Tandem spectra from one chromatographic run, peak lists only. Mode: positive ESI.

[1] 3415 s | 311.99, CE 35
- > 20 %: 204.06, 246.01, 248.14, 269.93, 283.99
- 5–20 %: 177.13, 206.07, 211.10, 247.06, 249.16, 283.01
- ≤ 5 %: 179.07, 182.11, 208.31, 209.11, 210.10, 227.09, 242.08

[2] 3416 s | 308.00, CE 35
- > 20 %: 201.99, 244.03, 265.92, 280.04
- 5–20 %: 175.05, 208.16, 209.10, 245.18
- ≤ 5 %: 180.13, 216.01, 222.88, 237.91

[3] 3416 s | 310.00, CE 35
- > 20 %: 244.04, 246.06, 267.94, 281.97
- 5–20 %: 177.07, 202.07, 203.94, 209.12, 245.15, 247.15
- ≤ 5 %: 175.15, 180.02, 208.18, 210.08, 211.07, 218.17, 225.16, 240.04

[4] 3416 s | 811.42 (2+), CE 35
- > 20 %: 680.49, 736.88
- 5–20 %: 666.18, 679.81, 722.82, 723.52, 728.05, 788.21, 788.97, 793.95, 1164.63, 1165.58
- ≤ 5 %: 738.01, 793.30, 995.43, 1065.57, 1066.61, 1222.62

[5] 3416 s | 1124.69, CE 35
- > 20 %: 1065.67, 1066.67, 1105.70, 1106.66
- 5–20 %: 994.63, 995.73
- ≤ 5 %: 863.59, 864.66, 898.58, 899.63, 948.71, 949.69, 1037.76, 1038.70, 1061.70, 1062.71, 1095.64, 1096.74

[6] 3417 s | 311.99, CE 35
- > 20 %: 203.93, 246.04, 248.03, 269.91, 284.07
- 5–20 %: 177.08, 206.03, 211.09, 247.01
- ≤ 5 %: 179.05, 208.13, 209.10, 210.16, 218.09, 242.12, 245.37, 249.09, 283.17

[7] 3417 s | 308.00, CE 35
- > 20 %: 202.04, 244.04, 266.00, 280.08
- 5–20 %: 175.10, 208.12, 209.20, 245.12
- ≤ 5 %: 180.14, 216.03, 223.11, 237.97, 240.04

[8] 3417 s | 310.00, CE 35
- > 20 %: 204.05, 244.10, 246.09, 268.04, 281.94
- 5–20 %: 176.98, 202.05, 208.08, 209.09, 245.23, 247.20
- ≤ 5 %: 175.08, 180.07, 182.04, 210.21, 211.13, 218.18, 240.02

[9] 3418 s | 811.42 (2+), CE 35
- > 20 %: 680.22, 736.55, 737.15, 788.33
- 5–20 %: 666.24, 680.98, 722.80, 788.99, 793.87, 995.49, 1066.60, 1164.42, 1165.55, 1222.65
- ≤ 5 %: 723.53, 802.08, 1065.67, 1166.58

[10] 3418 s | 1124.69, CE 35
- > 20 %: 1065.71, 1066.65, 1105.72, 1106.66
- 5–20 %: 994.65, 995.66
- ≤ 5 %: 863.52, 864.60, 898.56, 899.53, 948.67, 1037.74, 1038.73, 1061.66, 1062.82, 1095.73, 1096.81

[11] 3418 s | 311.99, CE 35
- > 20 %: 246.10, 248.08, 269.96, 283.99
- 5–20 %: 177.06, 203.87, 206.13, 210.11, 211.15, 245.34, 247.11, 283.01
- ≤ 5 %: 179.11, 205.17, 208.07, 209.11, 249.09, 269.02

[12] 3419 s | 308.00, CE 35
- > 20 %: 202.07, 244.08, 265.89, 279.99
- 5–20 %: 174.97, 208.11, 209.17, 245.10
- ≤ 5 %: 180.05, 216.10, 223.09, 237.98

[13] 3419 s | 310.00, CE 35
- > 20 %: 244.10, 246.08, 267.96, 281.95
- 5–20 %: 177.04, 202.05, 204.02, 245.19, 247.06
- ≤ 5 %: 175.16, 180.01, 208.10, 209.04, 210.19, 211.19, 218.17, 224.93, 240.01

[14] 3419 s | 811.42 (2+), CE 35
- > 20 %: 680.05, 736.59
- 5–20 %: 666.16, 680.97, 722.60, 737.44, 788.26, 793.24, 801.75, 1065.47, 1066.49, 1164.57, 1165.62, 1221.59, 1222.57
- ≤ 5 %: 727.76, 788.98, 794.00

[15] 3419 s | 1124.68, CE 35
- > 20 %: 1065.64, 1066.66, 1105.70, 1106.72
- 5–20 %: 994.61
- ≤ 5 %: 768.27, 863.50, 864.44, 898.59, 948.73, 995.72, 1037.75, 1038.73, 1061.63, 1062.75, 1067.55, 1095.55, 1096.76

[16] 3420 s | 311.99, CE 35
- > 20 %: 246.08, 248.05, 269.95, 284.05
- 5–20 %: 176.98, 204.02, 206.00, 210.11, 211.12, 245.18, 247.09, 269.15, 283.09
- ≤ 5 %: 179.12, 209.12, 242.00, 249.05, 282.20

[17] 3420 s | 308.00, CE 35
- > 20 %: 202.01, 244.07, 265.98, 280.02
- 5–20 %: 174.95, 208.08, 209.10, 245.05
- ≤ 5 %: 106.16, 180.17, 216.17, 223.04, 238.08

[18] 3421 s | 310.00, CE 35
- > 20 %: 244.11, 246.07, 267.96, 281.99
- 5–20 %: 177.04, 201.98, 203.96, 209.14, 245.08, 247.17
- ≤ 5 %: 175.08, 180.15, 208.10, 210.07, 211.04, 218.09, 225.06, 240.02

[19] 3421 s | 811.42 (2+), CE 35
- > 20 %: 680.12, 736.65, 737.46
- 5–20 %: 666.56, 680.97, 722.73, 723.53, 788.27, 788.99, 793.27, 1065.50, 1066.47, 1164.56, 1165.60, 1222.55
- ≤ 5 %: 665.80, 1166.56, 1221.53

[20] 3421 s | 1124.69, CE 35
- > 20 %: 1065.67, 1066.64, 1105.68
- 5–20 %: 994.62, 995.68, 1106.62
- ≤ 5 %: 863.56, 864.53, 881.55, 898.55, 899.57, 948.68, 1037.66, 1038.64, 1061.74, 1062.81, 1095.65, 1096.67

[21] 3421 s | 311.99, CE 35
- > 20 %: 246.08, 247.06, 248.04, 269.94, 284.03
- 5–20 %: 177.10, 204.03, 206.13, 210.19, 211.11, 245.21, 269.01, 283.05
- ≤ 5 %: 203.32, 205.32, 209.13, 249.08, 281.96

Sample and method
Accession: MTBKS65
